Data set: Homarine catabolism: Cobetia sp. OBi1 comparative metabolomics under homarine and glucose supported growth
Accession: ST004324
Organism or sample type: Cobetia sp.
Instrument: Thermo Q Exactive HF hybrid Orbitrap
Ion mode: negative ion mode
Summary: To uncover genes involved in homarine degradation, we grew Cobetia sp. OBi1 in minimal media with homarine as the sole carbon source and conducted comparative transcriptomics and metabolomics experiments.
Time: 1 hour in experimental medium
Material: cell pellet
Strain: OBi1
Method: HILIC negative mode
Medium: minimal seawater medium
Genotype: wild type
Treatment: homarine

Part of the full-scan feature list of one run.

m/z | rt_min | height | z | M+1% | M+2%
134.035 | 0.32 | 1.8e5 | - | - | -
159.067 | 0.32 | 1.7e5 | - | - | -
147.067 | 0.32 | 1.5e5 | - | - | -
186.078 | 0.32 | 1.4e5 | - | - | -
116.024 | 0.32 | 1.3e5 | - | - | -
61.017 | 0.32 | 1.2e5 | - | - | -
162.066 | 0.32 | 1.1e5 | - | - | -
121.040 | 0.32 | 1.1e5 | - | - | -
198.078 | 0.32 | 1.0e5 | - | - | -
144.056 | 0.32 | 1.0e5 | - | - | -
162.078 | 0.32 | 1.0e5 | - | - | -
172.062 | 0.32 | 9.4e4 | - | - | -
189.077 | 0.32 | 9.1e4 | - | - | -
89.013 | 0.32 | 9.1e4 | - | - | -
160.051 | 0.32 | 6.9e4 | - | - | -
119.024 | 0.32 | 6.2e4 | - | - | -
161.082 | 0.32 | 6.0e4 | - | - | -
190.073 | 0.32 | 5.8e4 | - | - | -
165.077 | 0.32 | 5.6e4 | - | - | -
183.067 | 0.32 | 5.2e4 | - | - | -
173.046 | 0.32 | 4.9e4 | - | - | -
135.030 | 0.32 | 4.5e4 | - | - | -
158.046 | 0.32 | 4.1e4 | - | - | -
123.901 | 0.34 | 9.2e4 | - | - | -
158.016 | 0.34 | 6.1e4 | - | - | -
115.050 | 0.34 | 4.5e4 | - | - | -
145.013 | 0.34 | 4.0e4 | - | - | -
185.082 | 0.34 | 3.9e4 | - | - | -
191.093 | 0.34 | 3.8e4 | - | - | -
227.179 | 0.35 | 5.2e4 | - | - | -
136.051 | 0.37 | 2.2e5 | - | - | -
97.028 | 0.37 | 3.8e4 | - | - | -
96.019 | 0.37 | 3.7e4 | - | - | -
78.972 | 0.37 | 3.2e4 | - | - | -
163.062 | 0.39 | 1.8e5 | - | - | -
122.035 | 0.39 | 1.6e5 | - | - | -
93.008 | 0.39 | 1.4e5 | - | - | -
177.077 | 0.39 | 1.2e5 | - | - | -
108.019 | 0.39 | 1.1e5 | - | - | -
202.073 | 0.39 | 6.7e4 | - | - | -
